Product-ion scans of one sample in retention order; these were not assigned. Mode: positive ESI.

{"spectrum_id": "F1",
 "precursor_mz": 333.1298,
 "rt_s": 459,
 "peaks": [[260.092,100.0],[168.080,85.1],[242.082,82.8],[261.095,62.0],[167.093,50.0],[188.067,36.6],[217.099,35.1],[170.097,30.6],[287.206,29.1],[218.097,26.9],[118.066,26.1],[175.094,26.1],[297.136,26.1],[224.065,24.6],[91.058,23.9],[118.981,23.9],[172.071,23.9],[274.120,23.9],[291.077,23.9],[136.016,23.1],[170.081,23.1],[173.125,23.1]]}

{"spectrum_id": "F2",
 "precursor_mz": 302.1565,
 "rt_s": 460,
 "peaks": [[170.094,100.0],[280.191,95.6],[135.054,89.1],[142.047,89.1],[239.157,89.1],[130.068,84.7],[201.098,80.4],[286.115,80.4],[236.059,78.2],[182.101,73.9],[172.123,71.7],[195.087,71.7],[241.121,71.7],[84.042,69.5],[98.976,69.5],[106.024,69.5],[110.066,69.5],[248.880,69.5],[268.124,69.5],[212.125,67.4],[87.043,65.2],[87.099,65.2]]}

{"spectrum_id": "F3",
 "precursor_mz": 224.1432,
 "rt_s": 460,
 "peaks": [[165.054,100.0],[93.069,59.5],[91.053,39.2],[103.054,36.8],[121.065,30.9],[119.052,28.1],[121.074,13.9],[187.964,13.9],[178.120,12.7],[106.063,11.1],[198.126,9.2],[163.093,8.5],[161.101,8.0],[122.071,7.3],[197.011,7.1],[207.092,7.1],[84.978,6.8],[135.045,6.6],[171.094,6.6],[184.981,6.6],[193.110,6.6],[77.042,6.4]]}

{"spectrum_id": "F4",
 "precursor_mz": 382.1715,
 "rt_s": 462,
 "peaks": [[333.087,100.0],[333.099,82.8],[223.114,61.2],[178.085,55.2],[380.153,42.2],[365.118,40.5],[247.077,39.6],[284.995,35.4],[146.063,34.5],[320.103,33.6],[157.102,32.8],[202.097,31.9],[207.052,31.9],[208.942,31.9],[153.066,30.2],[310.099,30.2],[325.685,30.2],[90.047,29.3],[187.055,29.3],[207.145,29.3],[236.073,29.3],[286.107,29.3]]}

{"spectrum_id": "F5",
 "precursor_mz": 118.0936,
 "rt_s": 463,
 "peaks": [[114.045,100.0],[96.011,82.9],[105.051,82.9],[92.043,77.1],[107.104,20.0]]}

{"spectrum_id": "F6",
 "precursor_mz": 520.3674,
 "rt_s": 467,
 "peaks": [[503.310,100.0],[89.059,41.9],[133.085,33.9],[177.113,31.8],[338.897,14.7],[221.172,14.2],[517.496,14.0],[221.134,13.4],[372.150,12.4],[415.255,12.4],[365.157,11.4],[520.364,10.3],[265.169,10.1],[469.204,9.6],[219.034,9.3],[462.184,9.3],[219.120,9.0],[505.270,8.8],[104.086,8.5],[105.035,8.5],[412.478,8.5],[316.679,8.3]]}

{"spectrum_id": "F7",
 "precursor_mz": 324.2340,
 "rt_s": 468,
 "peaks": [[279.219,100.0],[204.946,26.9],[302.749,22.6],[279.095,20.7],[264.096,19.2],[94.066,17.8],[147.090,17.8],[250.191,17.8],[270.211,17.3],[290.126,17.3],[157.079,16.8],[130.054,15.9],[240.091,15.9],[90.058,15.4],[209.966,15.4],[263.091,15.4],[249.095,14.9],[128.065,14.4],[131.053,14.4],[135.091,13.9],[315.974,13.9],[107.059,13.5]]}

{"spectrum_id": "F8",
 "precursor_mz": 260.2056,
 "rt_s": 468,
 "peaks": [[176.984,100.0],[118.944,96.6],[178.997,55.0],[159.972,51.0],[199.139,38.9],[162.969,38.3],[115.057,37.6],[258.154,36.2],[195.000,34.2],[176.975,28.9],[131.989,26.2],[94.065,25.5],[133.957,24.8],[181.055,24.8],[163.991,24.2],[158.982,23.5],[178.009,23.5],[113.964,22.8],[134.960,22.1],[172.115,22.1],[253.253,22.1],[117.055,20.8]]}

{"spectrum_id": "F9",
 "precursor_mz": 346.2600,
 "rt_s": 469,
 "peaks": [[301.243,100.0],[271.714,28.8],[301.747,25.9],[136.066,22.0],[157.050,16.9],[267.109,12.8],[301.764,12.5],[154.136,11.8],[272.207,11.5],[327.204,11.5],[248.117,10.9],[255.918,10.9],[272.243,10.9],[274.054,10.9],[185.167,10.5],[206.933,10.5],[165.067,10.2],[243.158,10.2],[136.042,9.9],[243.048,9.9],[267.270,9.9],[307.954,9.9]]}

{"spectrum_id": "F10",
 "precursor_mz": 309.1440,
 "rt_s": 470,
 "peaks": [[263.122,100.0],[130.066,57.6],[103.053,50.0],[134.058,38.6],[120.075,34.2],[158.064,33.5],[303.987,32.3],[176.073,31.7],[277.876,31.7],[161.094,30.4],[263.138,30.4],[105.071,25.9],[91.055,22.1],[164.101,21.5],[132.059,20.9],[193.107,20.9],[213.937,20.9],[159.069,20.3],[118.063,19.6],[155.082,19.6],[165.073,19.6],[239.001,19.6]]}

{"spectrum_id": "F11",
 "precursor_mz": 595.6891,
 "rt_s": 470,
 "peaks": [[120.079,100.0],[147.074,56.5],[570.648,51.7],[489.091,50.8],[294.146,48.4],[497.964,39.4],[546.965,35.3],[523.276,32.0],[294.183,31.2],[520.178,31.2],[538.211,31.2],[299.161,29.5],[509.162,29.5],[560.991,29.5],[392.820,28.7],[497.233,28.7],[503.894,28.7],[583.826,28.7],[231.036,27.9],[419.948,27.9],[478.552,27.9],[184.095,27.1]]}

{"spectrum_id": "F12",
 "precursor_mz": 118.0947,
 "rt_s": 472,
 "peaks": [[105.035,100.0],[88.045,89.5],[112.045,86.9],[83.931,84.2],[103.060,84.2],[96.009,76.3],[113.972,42.1],[94.867,31.6]]}

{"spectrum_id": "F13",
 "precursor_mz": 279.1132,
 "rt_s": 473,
 "peaks": [[149.024,100.0],[279.117,21.4],[176.986,21.1],[219.059,20.2],[153.958,16.9],[203.001,12.1],[219.043,11.7],[177.992,11.6],[173.053,10.7],[159.115,10.5],[158.974,9.3],[118.941,9.2],[220.059,8.8],[90.947,8.5],[128.056,8.3],[171.035,7.8],[170.093,7.4],[150.033,7.3],[196.005,7.1],[110.072,6.6],[148.990,6.4],[164.829,6.2]]}

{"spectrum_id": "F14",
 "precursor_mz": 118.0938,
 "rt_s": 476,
 "peaks": [[107.034,100.0],[82.058,33.4],[110.063,33.4]]}

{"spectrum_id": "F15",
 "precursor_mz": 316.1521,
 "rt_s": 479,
 "peaks": [[188.072,100.0],[130.070,60.4],[144.080,43.8],[116.061,43.0],[211.048,38.8],[197.979,33.1],[136.077,30.6],[159.096,30.6],[173.040,29.8],[253.100,29.8],[288.144,29.8],[105.070,28.9],[180.082,28.9],[105.033,27.3],[127.074,27.3],[194.074,27.3],[292.049,27.3],[164.900,26.4],[167.079,26.4],[168.978,26.4],[230.002,26.4],[299.105,25.6]]}

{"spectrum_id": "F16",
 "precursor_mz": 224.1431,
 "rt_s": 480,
 "peaks": [[165.055,100.0],[91.053,58.5],[93.070,34.7],[121.064,32.0],[166.058,19.4],[103.050,15.0],[95.050,12.8],[119.048,12.8],[93.088,12.4],[123.067,12.1],[90.046,11.0],[95.085,7.7],[165.087,7.1],[78.041,6.8],[79.052,6.8],[107.061,6.8],[79.060,6.6],[163.036,6.6],[174.141,6.6],[92.049,6.4],[75.037,6.2],[121.076,6.2]]}

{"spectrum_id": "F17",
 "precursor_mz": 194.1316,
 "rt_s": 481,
 "peaks": [[135.043,100.0],[107.049,52.9],[133.067,46.7],[105.068,41.6],[135.061,37.6],[89.040,27.1],[105.075,24.3],[194.134,24.3],[108.051,21.6],[122.006,12.2],[149.963,12.2],[149.946,11.8],[151.063,11.8],[103.049,11.4],[136.050,11.4],[137.045,11.4],[107.081,10.6],[167.973,10.6],[189.999,10.6],[118.041,9.8],[133.953,9.8],[91.049,8.2]]}

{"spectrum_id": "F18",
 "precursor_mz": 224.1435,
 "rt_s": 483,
 "peaks": [[165.056,100.0],[121.065,54.8],[91.053,40.7],[93.070,39.3],[103.054,17.5],[92.057,13.0],[93.079,9.7],[163.041,9.7],[102.046,7.5],[105.070,6.4],[166.086,6.1],[181.061,5.7],[79.055,5.5],[93.058,5.5],[96.051,5.4],[79.068,5.0],[118.116,5.0],[122.070,5.0],[164.072,5.0],[172.031,5.0],[91.948,4.9],[206.084,4.9]]}

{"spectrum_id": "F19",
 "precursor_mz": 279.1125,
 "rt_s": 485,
 "peaks": [[149.025,100.0],[176.985,68.0],[153.957,35.7],[196.007,32.3],[121.039,28.8],[201.047,25.8],[176.996,21.8],[153.970,20.8],[135.945,20.3],[219.055,20.1],[136.959,15.4],[173.052,15.4],[150.026,13.4],[159.000,13.4],[202.997,13.4],[118.940,12.7],[219.072,11.9],[154.963,11.4],[197.007,11.2],[238.046,10.9],[178.976,10.2],[259.055,9.9]]}

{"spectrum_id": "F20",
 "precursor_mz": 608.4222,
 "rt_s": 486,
 "peaks": [[591.363,100.0],[608.424,43.8],[177.111,33.9],[221.140,33.9],[592.362,33.9],[486.558,28.7],[207.983,23.4],[501.920,23.4],[334.942,22.8],[195.078,21.6],[597.315,21.6],[404.000,21.1],[544.340,20.5],[226.107,19.9],[521.789,19.3],[125.073,18.7],[140.096,18.7],[187.122,18.7],[253.022,18.7],[547.337,18.7],[457.038,18.1],[461.030,18.1]]}

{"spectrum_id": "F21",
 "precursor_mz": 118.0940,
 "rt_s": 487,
 "peaks": [[106.043,100.0],[113.023,100.0],[98.074,92.1],[114.045,81.6],[91.066,71.1],[90.901,65.8],[113.962,65.8],[102.054,52.7],[87.957,42.1],[75.954,29.0],[88.984,26.3]]}

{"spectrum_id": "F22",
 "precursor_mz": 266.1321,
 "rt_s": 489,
 "peaks": [[175.088,100.0],[84.045,73.3],[130.051,65.3],[136.066,47.2],[120.044,39.2],[137.072,36.4],[247.119,35.2],[148.958,34.7],[136.056,27.8],[203.083,25.0],[93.065,21.0],[143.089,20.5],[152.070,20.5],[205.085,20.5],[88.072,19.9],[116.072,19.9],[135.053,19.9],[137.084,19.9],[117.092,19.3],[247.084,18.8],[121.039,17.6],[137.131,17.6]]}

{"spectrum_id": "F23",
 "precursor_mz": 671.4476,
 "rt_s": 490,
 "peaks": [[238.098,100.0],[219.130,34.0],[239.108,28.1],[384.160,27.7],[406.151,24.8],[296.122,21.9],[120.082,20.9],[219.152,20.9],[264.310,20.9],[313.950,18.4],[238.119,18.0],[296.103,17.5],[448.284,17.5],[573.163,17.5],[169.132,16.5],[202.956,16.0],[341.080,16.0],[181.094,15.5],[339.955,15.5],[361.824,15.5],[562.457,15.5],[236.087,15.1]]}

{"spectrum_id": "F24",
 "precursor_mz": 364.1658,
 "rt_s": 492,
 "peaks": [[255.078,100.0],[193.078,32.2],[120.079,28.2],[194.085,27.4],[255.092,25.0],[177.071,23.4],[238.097,19.8],[196.078,18.3],[331.147,17.5],[222.111,17.1],[205.110,16.7],[121.088,16.3],[256.077,15.9],[319.135,15.9],[137.098,14.7],[177.054,13.9],[97.034,13.5],[121.049,13.5],[167.030,13.5],[302.120,13.5],[116.085,13.1],[183.052,13.1]]}

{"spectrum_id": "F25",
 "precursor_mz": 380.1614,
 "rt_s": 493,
 "peaks": [[255.078,100.0],[184.071,56.1],[154.085,51.7],[129.055,44.8],[121.075,43.1],[361.241,42.2],[296.946,37.9],[337.981,34.5],[338.281,33.6],[260.091,32.8],[114.024,31.9],[311.158,31.9],[219.916,28.4],[112.034,27.6],[165.099,27.6],[238.079,27.6],[307.675,27.6],[351.718,27.6],[173.074,26.7],[228.077,26.7],[264.001,26.7],[269.007,26.7]]}

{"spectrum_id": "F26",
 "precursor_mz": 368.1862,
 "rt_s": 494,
 "peaks": [[222.091,100.0],[194.097,37.2],[222.111,29.4],[193.091,27.4],[184.071,23.2],[223.093,18.5],[168.090,15.4],[144.047,11.4],[167.082,11.4],[152.063,11.1],[179.079,10.9],[166.080,10.3],[205.079,9.8],[181.087,9.4],[194.117,8.9],[176.064,8.7],[176.057,8.3],[205.089,8.3],[315.204,7.6],[169.069,7.3],[263.104,7.3],[134.994,6.9]]}

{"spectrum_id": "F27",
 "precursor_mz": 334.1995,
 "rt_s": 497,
 "peaks": [[188.111,100.0],[160.109,47.1],[118.063,38.7],[189.114,35.2],[146.060,33.9],[131.073,25.8],[120.081,25.5],[132.079,20.0],[133.039,17.1],[159.066,17.1],[171.076,17.1],[91.055,13.2],[260.087,12.9],[239.117,11.9],[309.105,11.6],[116.068,10.6],[136.070,10.6],[170.097,10.6],[115.051,10.3],[316.164,10.3],[106.065,10.0],[118.089,10.0]]}

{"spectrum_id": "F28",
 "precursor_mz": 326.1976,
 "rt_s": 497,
 "peaks": [[178.083,100.0],[91.055,97.6],[306.122,87.7],[84.042,75.3],[212.146,72.9],[249.096,72.9],[267.103,67.9],[203.085,56.8],[221.114,48.2],[103.033,46.9],[161.060,46.9],[260.963,44.5],[131.975,43.2],[239.155,43.2],[109.080,42.0],[144.979,40.7],[183.013,40.7],[229.074,40.7],[240.148,40.7],[120.975,39.5],[269.107,39.5],[121.089,38.3]]}

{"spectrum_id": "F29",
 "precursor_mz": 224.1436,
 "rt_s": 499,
 "peaks": [[165.055,100.0],[91.056,68.1],[93.069,47.0],[121.065,23.4],[79.053,20.9],[104.052,13.0],[92.052,11.5],[119.050,11.0],[166.060,10.6],[162.095,8.3],[97.007,7.6],[105.030,7.6],[105.043,7.4],[78.047,7.0],[178.125,7.0],[77.042,6.7],[204.107,6.7],[155.046,6.5],[78.040,6.3],[145.093,6.3],[222.119,6.1],[163.044,5.8]]}

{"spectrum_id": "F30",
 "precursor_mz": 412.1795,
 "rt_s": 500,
 "peaks": [[222.090,100.0],[220.079,82.0],[193.090,53.3],[194.093,38.0],[265.096,32.3],[267.079,23.0],[167.084,22.3],[191.074,21.7],[168.088,18.7],[239.116,18.7],[147.084,17.3],[165.071,17.3],[120.039,17.0],[266.088,16.0],[221.071,15.0],[340.855,13.3],[238.997,13.0],[316.886,12.3],[331.212,12.3],[184.973,12.0],[347.736,12.0],[227.125,11.7]]}

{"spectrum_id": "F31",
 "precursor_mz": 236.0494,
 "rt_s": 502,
 "peaks": [[125.001,100.0],[193.041,52.7],[229.944,33.9],[201.004,33.0],[146.098,31.2],[110.957,29.5],[157.947,29.5],[194.072,28.6],[174.095,27.7],[177.978,27.7],[234.146,27.7],[90.051,26.8],[131.975,26.8],[138.045,26.8],[148.021,26.8],[176.989,26.8],[181.024,26.8],[153.956,25.9],[155.082,25.9],[175.015,25.9],[177.054,25.9],[177.989,25.9]]}

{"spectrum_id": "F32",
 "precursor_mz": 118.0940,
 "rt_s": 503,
 "peaks": [[118.098,100.0],[113.962,62.1],[105.037,35.8],[90.900,29.5],[83.088,26.3],[110.061,26.3]]}

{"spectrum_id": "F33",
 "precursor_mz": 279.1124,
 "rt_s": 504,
 "peaks": [[176.983,100.0],[149.022,84.4],[219.052,36.5],[183.035,34.0],[194.993,33.7],[149.039,32.6],[150.026,26.0],[171.035,24.7],[279.116,24.7],[179.001,24.0],[136.952,22.6],[148.995,19.8],[118.941,18.4],[236.032,18.1],[203.001,17.0],[183.121,15.6],[173.055,15.3],[173.046,14.9],[220.990,14.9],[153.956,13.9],[114.055,12.8],[136.105,12.5]]}

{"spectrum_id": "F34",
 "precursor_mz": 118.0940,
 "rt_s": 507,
 "peaks": [[112.046,100.0],[114.042,74.4],[113.962,65.1],[72.936,58.1]]}

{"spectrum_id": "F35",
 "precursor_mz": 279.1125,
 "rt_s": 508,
 "peaks": [[149.025,100.0],[176.985,38.5],[219.058,35.0],[201.047,30.9],[179.002,22.5],[135.945,20.0],[205.016,18.8],[153.955,18.6],[245.141,17.4],[171.034,16.9],[121.027,16.3],[202.997,14.4],[121.039,14.2],[125.097,13.9],[177.982,13.9],[202.051,13.5],[136.956,13.2],[167.034,13.0],[95.003,12.8],[184.039,12.3],[194.991,11.6],[160.965,11.4]]}

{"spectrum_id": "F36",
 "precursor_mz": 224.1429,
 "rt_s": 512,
 "peaks": [[165.055,100.0],[121.065,55.8],[91.055,41.5],[93.070,39.3],[166.056,15.6],[79.056,14.4],[122.070,8.0],[107.056,6.9],[178.121,6.4],[91.065,6.2],[119.064,6.0],[117.988,5.8],[133.018,5.6],[90.907,5.5],[136.056,5.5],[92.059,5.3],[159.987,5.3],[131.973,5.1],[139.989,5.1],[169.036,5.1],[204.950,5.1],[173.062,4.9]]}

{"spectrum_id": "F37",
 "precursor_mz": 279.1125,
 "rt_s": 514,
 "peaks": [[149.023,100.0],[179.001,57.5],[176.985,55.3],[219.055,41.3],[203.003,34.3],[194.997,27.0],[173.050,24.4],[183.031,21.0],[158.974,19.4],[177.975,19.4],[205.018,18.1],[132.970,16.8],[153.955,16.8],[195.998,16.8],[201.043,16.8],[153.067,16.2],[154.077,16.2],[162.964,16.2],[121.042,15.2],[239.059,13.3],[195.108,13.0],[277.157,13.0]]}

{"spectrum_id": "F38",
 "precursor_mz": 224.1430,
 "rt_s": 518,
 "peaks": [[165.054,100.0],[93.070,76.9],[91.053,75.7],[121.065,54.2],[103.056,20.2],[119.048,18.8],[166.059,16.5],[77.040,14.0],[92.056,13.8],[79.053,12.6],[135.043,12.6],[163.046,9.6],[222.101,7.8],[125.039,7.6],[197.142,7.6],[99.007,6.9],[81.031,6.7],[152.998,6.7],[95.050,5.7],[136.115,5.7],[166.048,5.7],[176.003,5.7]]}

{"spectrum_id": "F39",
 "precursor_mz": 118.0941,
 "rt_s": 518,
 "peaks": [[113.962,100.0],[96.008,70.7],[105.041,60.3],[105.049,56.9],[114.049,56.9],[96.856,17.2]]}

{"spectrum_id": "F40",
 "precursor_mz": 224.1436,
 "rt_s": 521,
 "peaks": [[165.056,100.0],[91.055,51.1],[121.064,50.4],[93.070,44.1],[92.057,15.0],[119.048,13.6],[79.054,9.9],[94.074,9.2],[93.083,8.7],[106.053,6.1],[94.050,5.6],[164.032,5.6],[163.040,5.5],[163.071,5.3],[178.123,5.3],[119.069,5.1],[135.047,5.1],[147.090,5.1],[166.060,4.9],[84.959,4.8],[139.032,4.8],[186.937,4.8]]}

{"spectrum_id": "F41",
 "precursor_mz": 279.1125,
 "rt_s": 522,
 "peaks": [[149.025,100.0],[219.058,89.2],[176.985,45.6],[153.957,35.1],[178.977,24.6],[203.000,24.6],[178.992,23.4],[178.986,22.5],[135.942,21.9],[194.995,21.9],[118.946,19.8],[154.966,19.8],[121.028,18.6],[125.962,18.3],[105.033,17.4],[201.991,17.4],[197.014,17.1],[178.996,16.5],[201.049,16.2],[129.069,15.9],[218.017,14.4],[163.974,13.8]]}

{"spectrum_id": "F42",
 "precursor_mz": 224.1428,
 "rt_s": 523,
 "peaks": [[165.054,100.0],[121.064,66.8],[91.054,60.7],[93.071,43.8],[119.049,32.1],[121.075,21.2],[93.081,20.4],[107.053,8.2],[122.070,8.2],[167.066,8.2],[108.008,8.0],[163.120,8.0],[215.033,8.0],[140.049,7.7],[132.961,7.2],[143.938,7.2],[222.112,7.2],[138.027,6.9],[159.032,6.9],[165.087,6.9],[179.087,6.6],[105.049,6.1]]}

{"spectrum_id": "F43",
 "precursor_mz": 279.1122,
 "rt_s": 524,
 "peaks": [[149.025,100.0],[219.058,51.5],[176.981,33.0],[179.000,22.5],[105.035,21.7],[203.000,21.7],[201.047,17.7],[121.030,16.5],[158.973,16.3],[153.956,14.9],[171.032,14.1],[219.087,12.3],[200.983,11.9],[238.051,10.7],[173.050,10.3],[148.988,10.1],[134.959,9.7],[215.034,9.7],[162.968,9.5],[211.150,8.0],[212.214,7.2],[164.989,7.0]]}

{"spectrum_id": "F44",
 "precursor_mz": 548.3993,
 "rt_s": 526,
 "peaks": [[531.336,100.0],[532.343,14.5],[133.085,12.9],[531.409,8.4],[389.117,7.4],[533.336,6.6],[509.215,5.5],[381.934,5.3],[487.173,5.2],[465.818,5.1],[118.091,4.8],[347.930,4.8],[352.152,4.8],[160.201,4.5],[545.116,4.5],[417.261,4.4],[219.141,4.2],[531.463,4.2],[532.286,4.2],[190.961,4.1],[420.902,4.1],[99.077,4.0]]}

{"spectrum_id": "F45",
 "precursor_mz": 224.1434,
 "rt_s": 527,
 "peaks": [[165.054,100.0],[91.054,89.0],[93.069,50.7],[121.064,48.9],[93.088,12.6],[103.052,11.7],[94.072,11.0],[168.082,9.6],[199.056,7.6],[99.086,7.4],[79.052,7.0],[79.059,7.0],[105.016,7.0],[108.928,6.7],[191.066,6.7],[119.049,6.5],[104.058,6.3],[114.956,6.1],[122.073,6.1],[178.121,6.1],[187.061,6.1],[208.977,6.1]]}

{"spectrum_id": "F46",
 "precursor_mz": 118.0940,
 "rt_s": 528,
 "peaks": [[107.951,100.0],[111.993,55.6],[96.038,33.3]]}

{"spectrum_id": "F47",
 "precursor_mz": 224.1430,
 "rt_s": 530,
 "peaks": [[165.056,100.0],[93.070,73.3],[121.064,59.7],[91.056,55.7],[119.050,37.2],[79.056,21.3],[224.146,17.0],[165.076,16.8],[78.049,9.9],[131.083,9.7],[107.086,9.1],[201.871,8.5],[92.061,8.2],[122.066,8.2],[140.951,8.2],[163.061,8.2],[179.971,8.2],[196.052,8.2],[182.061,8.0],[157.970,7.7],[200.967,7.4],[107.050,7.1]]}

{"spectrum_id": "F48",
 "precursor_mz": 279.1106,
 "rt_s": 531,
 "peaks": [[149.024,100.0],[219.056,65.4],[176.985,61.1],[153.957,34.3],[201.049,24.3],[203.004,20.3],[201.044,20.0],[201.053,17.6],[136.955,16.8],[238.045,15.4],[121.028,14.3],[128.060,14.3],[90.947,14.1],[136.965,14.1],[177.004,13.5],[202.049,13.5],[195.004,13.0],[219.076,13.0],[236.033,12.7],[178.975,12.2],[132.997,11.9],[179.005,11.9]]}

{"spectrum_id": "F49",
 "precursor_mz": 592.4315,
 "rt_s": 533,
 "peaks": [[575.367,100.0],[576.361,43.9],[89.060,32.7],[177.112,21.6],[575.430,15.6],[133.090,14.6],[327.205,14.0],[575.435,12.7],[576.400,11.2],[265.112,10.9],[186.126,10.4],[372.911,10.4],[557.357,10.4],[534.669,9.6],[122.102,9.4],[338.022,9.1],[271.140,8.8],[348.959,8.8],[308.917,8.6],[487.281,8.6],[515.889,8.6],[147.116,8.3]]}

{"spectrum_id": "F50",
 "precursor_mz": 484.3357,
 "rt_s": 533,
 "peaks": [[438.297,100.0],[482.266,78.9],[482.281,63.3],[400.889,61.9],[452.133,59.1],[416.739,57.7],[430.164,56.3],[296.224,54.9],[246.175,52.1],[403.972,52.1],[93.046,49.3],[383.896,49.3],[294.141,47.9],[138.097,45.1],[229.863,45.1],[376.120,45.1],[406.672,45.1],[103.064,43.6],[130.052,42.2],[240.943,42.2],[322.882,42.2],[412.155,42.2]]}

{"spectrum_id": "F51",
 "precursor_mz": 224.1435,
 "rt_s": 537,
 "peaks": [[165.053,100.0],[93.071,92.3],[121.065,47.6],[91.055,27.8],[119.048,17.9],[222.112,17.4],[89.036,14.4],[122.067,13.9],[92.059,12.7],[166.054,11.4],[166.066,11.2],[107.047,10.4],[94.074,9.9],[162.971,8.9],[105.046,8.4],[129.993,8.4],[91.065,7.9],[163.052,7.9],[188.954,7.4],[147.081,7.2],[176.082,7.2],[183.971,7.2]]}

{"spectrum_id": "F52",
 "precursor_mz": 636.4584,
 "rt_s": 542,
 "peaks": [[619.388,100.0],[620.388,44.7],[186.124,29.1],[372.910,27.4],[98.054,21.8],[185.067,20.1],[196.149,20.1],[633.853,20.1],[177.111,19.6],[474.055,19.6],[162.975,19.0],[446.247,19.0],[330.936,18.4],[470.166,18.4],[173.113,17.9],[233.126,17.3],[87.045,16.8],[323.083,16.8],[228.169,16.2],[317.177,16.2],[634.327,16.2],[411.024,15.6]]}

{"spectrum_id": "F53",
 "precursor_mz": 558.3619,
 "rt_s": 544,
 "peaks": [[514.328,100.0],[201.094,53.7],[496.318,40.6],[143.026,35.3],[515.335,30.8],[169.067,27.6],[497.325,21.2],[118.087,19.7],[183.084,14.3],[202.101,13.4],[168.060,11.4],[496.340,11.2],[203.090,10.2],[246.093,9.9],[118.101,7.5],[515.364,6.8],[419.237,5.8],[496.366,5.8],[558.365,5.8],[184.094,5.3],[247.110,5.3],[417.242,5.3]]}

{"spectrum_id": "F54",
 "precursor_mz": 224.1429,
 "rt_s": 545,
 "peaks": [[165.054,100.0],[93.070,63.6],[121.064,54.6],[91.054,27.8],[79.059,13.1],[121.081,11.0],[102.046,10.8],[92.056,10.2],[120.061,10.2],[149.021,9.6],[119.052,7.2],[115.050,7.0],[103.054,6.7],[161.965,6.5],[183.975,6.5],[139.013,6.3],[94.074,6.1],[96.939,6.1],[135.042,5.9],[97.007,5.7],[114.946,5.5],[124.041,5.5]]}

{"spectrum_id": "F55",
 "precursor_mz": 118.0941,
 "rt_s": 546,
 "peaks": [[114.044,100.0],[96.036,97.5],[103.063,73.2],[80.969,22.0],[96.008,22.0],[99.892,14.6]]}

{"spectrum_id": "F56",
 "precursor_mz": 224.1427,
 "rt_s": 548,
 "peaks": [[165.056,100.0],[121.064,88.9],[91.054,64.4],[93.070,36.6],[165.071,31.5],[165.089,14.8],[122.067,13.0],[135.041,12.7],[119.049,12.0],[103.052,11.8],[79.055,9.5],[166.057,9.3],[94.071,8.3],[195.153,8.1],[88.056,7.2],[137.969,7.2],[111.985,6.7],[118.044,6.7],[168.064,6.7],[122.095,6.5],[178.970,6.5],[219.946,6.5]]}

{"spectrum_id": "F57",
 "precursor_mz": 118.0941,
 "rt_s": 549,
 "peaks": [[118.097,100.0],[114.057,17.3],[83.882,7.3],[106.923,6.4]]}

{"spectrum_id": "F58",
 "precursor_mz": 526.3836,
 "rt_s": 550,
 "peaks": [[482.361,100.0],[157.122,27.5],[483.367,26.3],[95.060,20.5],[354.799,16.7],[95.071,15.8],[482.419,14.3],[193.124,12.6],[184.077,12.3],[352.908,11.1],[426.957,11.1],[96.068,10.5],[118.086,10.2],[379.014,10.2],[443.155,10.2],[135.125,9.9],[135.043,9.6],[156.079,9.6],[320.871,9.6],[352.983,9.6],[219.138,9.4],[249.001,9.4]]}

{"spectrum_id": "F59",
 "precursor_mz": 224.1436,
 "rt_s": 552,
 "peaks": [[165.054,100.0],[93.069,99.3],[91.054,87.4],[121.064,26.9],[103.055,20.3],[122.070,11.0],[164.046,8.9],[103.063,8.4],[147.082,8.4],[120.933,7.5],[165.093,7.5],[95.049,7.2],[108.066,7.2],[119.043,7.2],[155.976,7.2],[176.983,7.2],[121.091,7.0],[166.058,7.0],[186.950,7.0],[204.094,7.0],[95.061,6.8],[186.962,6.5]]}

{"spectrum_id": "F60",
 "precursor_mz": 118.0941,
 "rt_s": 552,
 "peaks": [[105.046,100.0],[113.963,70.1],[105.012,25.4],[70.033,16.4]]}

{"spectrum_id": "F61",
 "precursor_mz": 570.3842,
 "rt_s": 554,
 "peaks": [[184.073,100.0],[552.337,12.2],[185.075,8.2],[118.088,8.1],[396.155,6.4],[124.998,6.3],[330.966,6.3],[492.081,4.9],[351.249,4.7],[258.129,4.5],[349.225,4.5],[358.877,4.5],[387.209,4.5],[422.874,4.5],[227.042,4.3],[321.184,4.3],[457.002,4.3],[541.986,4.3],[382.892,4.2],[422.204,4.2],[121.074,4.0],[184.046,4.0]]}

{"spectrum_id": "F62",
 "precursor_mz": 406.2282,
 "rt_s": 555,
 "peaks": [[184.074,100.0],[375.200,24.8],[384.200,17.7],[404.089,15.6],[301.280,12.1],[323.179,11.8],[250.113,11.5],[119.091,10.3],[158.018,10.3],[208.889,10.3],[337.175,10.3],[325.023,10.0],[309.110,9.7],[193.012,9.4],[240.089,9.4],[336.049,9.4],[215.018,9.1],[257.893,9.1],[358.860,9.1],[383.947,9.1],[249.134,8.9],[262.141,8.9]]}

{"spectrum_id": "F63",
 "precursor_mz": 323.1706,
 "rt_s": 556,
 "peaks": [[306.121,100.0],[234.106,53.3],[307.132,27.9],[112.048,25.4],[306.145,22.1],[257.883,20.4],[220.064,17.1],[147.001,15.8],[129.065,15.0],[135.004,14.6],[172.954,14.6],[212.049,13.7],[135.042,13.3],[165.093,13.3],[255.901,13.3],[262.876,13.3],[265.119,12.9],[179.971,12.5],[208.916,12.5],[248.117,12.5],[259.923,12.5],[264.225,12.5]]}
